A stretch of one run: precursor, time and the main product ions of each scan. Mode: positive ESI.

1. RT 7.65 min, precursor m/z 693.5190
m/z:
125.0964 153.0928 171.1029 193.0833 211.0947 227.1247 437.2139 483.3669 505.3493 506.3532 664.4395 664.9347 691.4803 691.4940
height:
27 17 18 22 48 41 77 25 100 34 45 39 53 42

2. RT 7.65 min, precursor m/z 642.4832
m/z:
133.0914 154.1290 207.1091 278.1440 317.1692 318.1698 347.2178 361.2302 513.4239 523.3618 573.3798 618.9337 639.4498 640.4486
height:
24 25 24 24 100 35 24 26 24 26 24 27 76 54

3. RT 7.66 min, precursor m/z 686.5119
m/z:
109.0982 198.1226 385.2408 413.2760 429.2948 486.3238 603.9123 615.4471 649.9407 650.4020 683.4937 683.9334 683.9677 684.4940
height:
59 39 60 51 43 47 47 46 40 88 96 44 53 100

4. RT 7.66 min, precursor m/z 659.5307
m/z:
51.9983 123.0387 151.0780 166.0863 175.1138 184.8902 188.0952 233.1190 297.2887 317.1816 361.2320 363.2567 642.9886 657.4538
height:
38 39 59 39 45 100 39 45 39 43 62 56 41 82

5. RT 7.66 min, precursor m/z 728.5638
m/z:
227.1265 402.2380 435.2358 532.4585 642.4233 642.9200 643.4293 664.4340 664.9264 724.5069 724.8108 725.4825 725.6031 726.4819
height:
27 23 25 18 68 33 19 100 33 19 18 45 26 59

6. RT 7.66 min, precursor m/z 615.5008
m/z:
113.0908 119.0960 241.1601 242.1586 321.2104 328.2229 331.1769 361.2027 441.3180 543.2963 544.3257 612.4725 613.4221 613.4642
height:
46 48 52 50 47 48 50 53 50 47 49 60 64 100

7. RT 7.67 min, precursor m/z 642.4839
m/z:
317.1736 318.1757 586.4127 638.4666 639.4382 639.4496 639.4698 640.4496
height:
100 25 34 28 26 41 42 44

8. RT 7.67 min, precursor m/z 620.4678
m/z:
87.0344 155.0982 157.1181 347.2303 362.2134 415.2776 451.9923 523.4162 551.0594 611.0285 617.3238 617.4381 618.4371 618.9114
height:
18 17 16 26 22 35 16 16 18 17 24 100 69 25

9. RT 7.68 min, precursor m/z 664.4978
m/z:
295.1666 351.2117 407.2454 409.2496 549.3796 565.6301 567.3861 620.9147 624.6158 628.4018 637.4988 661.3645 661.4561 662.4631
height:
20 45 25 17 28 20 20 22 18 17 20 33 100 49

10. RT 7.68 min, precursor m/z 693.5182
m/z:
211.0904 212.0943 281.1255 347.1978 381.1975 387.2442 435.2344 435.2623 505.3517 508.3665 642.9279 664.4255 690.4874 691.4753
height:
25 24 28 25 27 23 21 22 64 24 26 35 33 100

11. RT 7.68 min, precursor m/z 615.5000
m/z:
159.9398 301.1790 317.1725 318.1810 329.2431 330.2448 333.1764 347.2170 361.1895 361.1990 415.2785 612.5012 613.4303 613.4465
height:
28 35 65 29 100 44 41 34 40 38 38 29 34 53

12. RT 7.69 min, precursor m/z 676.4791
m/z:
345.1979 367.2146 419.2269 421.2592 608.4260 620.9136 642.4251 642.9246 642.9903 643.4239 643.9327 673.4677 674.4716 676.4826
height:
7 8 13 6 6 7 100 81 7 25 12 25 29 22

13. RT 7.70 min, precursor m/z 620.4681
m/z:
361.2084 617.4308 618.4295
height:
28 100 66

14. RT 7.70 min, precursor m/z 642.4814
m/z:
284.2720 317.1741 318.1760 385.2008 387.2214 477.3292 481.3506 492.3729 577.3840 586.4042 619.9271 639.4413 639.4723 640.4572
height:
17 100 22 13 17 15 12 11 11 12 11 43 27 34

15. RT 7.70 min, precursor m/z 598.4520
m/z:
293.2126 299.1653 341.1811 363.2455 386.2396 409.3638 533.3749 564.8602 595.4207 595.7671 595.9346 596.4329 596.4865 596.9351
height:
30 25 31 27 25 25 27 35 100 28 25 46 36 29

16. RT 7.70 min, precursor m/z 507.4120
m/z:
109.1024 146.1210 149.0611 164.9760 195.1036 196.1048 205.1165 247.0820 251.1251 267.7488 313.2766 485.3598 504.3432 505.3481
height:
35 32 34 35 89 37 32 32 44 32 36 41 33 100

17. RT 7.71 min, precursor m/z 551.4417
m/z:
115.0896 119.0527 151.1123 209.0758 211.0952 295.1465 298.3567 311.2214 341.3159 399.1446 492.3726 531.2986 548.4770 549.3734
height:
20 25 26 23 79 27 21 24 49 21 21 24 21 100

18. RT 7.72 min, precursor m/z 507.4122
m/z:
121.0660 144.0970 148.0843 195.0978 251.1245 252.1181 313.2751 335.2604 431.4404 458.8465 486.3495 489.1921 503.0375 505.3543
height:
25 22 22 74 100 23 39 26 25 32 26 30 22 86

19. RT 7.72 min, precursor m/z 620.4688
m/z:
95.0903 209.0743 293.2066 361.2009 362.9328 363.2518 397.3817 405.2944 463.3410 576.8807 605.4385 617.4365 618.4286 618.9089
height:
33 21 23 20 20 50 20 25 24 31 20 100 65 20

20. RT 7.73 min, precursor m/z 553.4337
m/z:
211.0963 267.1214 268.1167 341.3047 449.3194 550.3842 550.8397 551.3907
height:
10 5 2 6 2 6 2 100

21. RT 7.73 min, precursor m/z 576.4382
m/z:
233.0787 289.1092 317.1693 319.2110 321.9667 341.3061 507.3670 508.3690 509.3726 545.1570 573.4014 574.3805 574.3918 574.4109
height:
36 25 61 23 16 20 61 23 15 15 100 46 38 84

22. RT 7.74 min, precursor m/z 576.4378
m/z:
317.1725 319.1496 507.3724 573.3744 574.3787 574.4103
height:
23 26 30 100 55 52

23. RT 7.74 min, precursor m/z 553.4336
m/z:
211.0949 267.1194 550.3762 551.3917
height:
7 3 3 100

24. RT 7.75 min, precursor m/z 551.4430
m/z:
145.1084 177.1592 209.0822 211.0961 211.1239 228.1439 254.1809 311.2179 341.2998 403.8423 435.3689 447.3039 548.8776 549.3788
height:
13 11 17 28 14 18 15 19 26 11 11 11 13 100

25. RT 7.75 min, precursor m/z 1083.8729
m/z:
129.0303 353.1931 429.2954 551.3922 552.3882 584.3074 589.3842 603.4290 619.4487 1060.6315 1071.3636 1079.7401 1081.6750 1081.7461
height:
18 20 22 100 36 20 22 24 37 19 24 21 20 34

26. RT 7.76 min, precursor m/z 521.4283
m/z:
116.9832 145.0988 183.8487 209.1154 243.8295 265.1429 313.2672 319.2819 326.9742 349.1978 407.2622 451.3504 519.3674 519.4810
height:
30 31 30 80 31 63 42 31 35 30 31 44 100 33

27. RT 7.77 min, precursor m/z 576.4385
m/z:
223.1660 232.1396 249.1117 275.1862 317.1688 318.1770 319.1843 321.1699 321.1761 383.9375 507.3611 573.4076 574.3848 574.4125
height:
35 35 45 45 65 39 40 42 55 35 65 100 69 65

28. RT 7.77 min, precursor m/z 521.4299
m/z:
109.0651 111.0888 123.1205 166.0891 181.1233 189.0047 209.1134 211.1092 244.1496 265.1417 312.6967 313.2687 519.3124 519.3734
height:
17 17 17 15 19 16 48 15 15 62 15 37 16 100

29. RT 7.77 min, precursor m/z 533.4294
m/z:
133.1030 154.0699 185.0804 194.8116 195.0995 251.1239 301.1588 339.2913 347.1761 361.2532 487.4257 531.3713 531.8699 531.9116
height:
69 61 68 70 100 90 66 68 60 64 67 79 74 60

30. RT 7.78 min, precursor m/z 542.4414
m/z:
115.1100 117.0925 166.0916 173.1532 214.1539 231.1899 317.1714 474.3482 486.3618 510.3448 539.4136 539.4612 540.3492 540.4165
height:
59 53 50 95 54 48 68 43 52 77 56 43 100 75

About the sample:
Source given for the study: LapTop
Mass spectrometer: maXis
Study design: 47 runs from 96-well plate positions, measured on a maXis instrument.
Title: LapTop v2
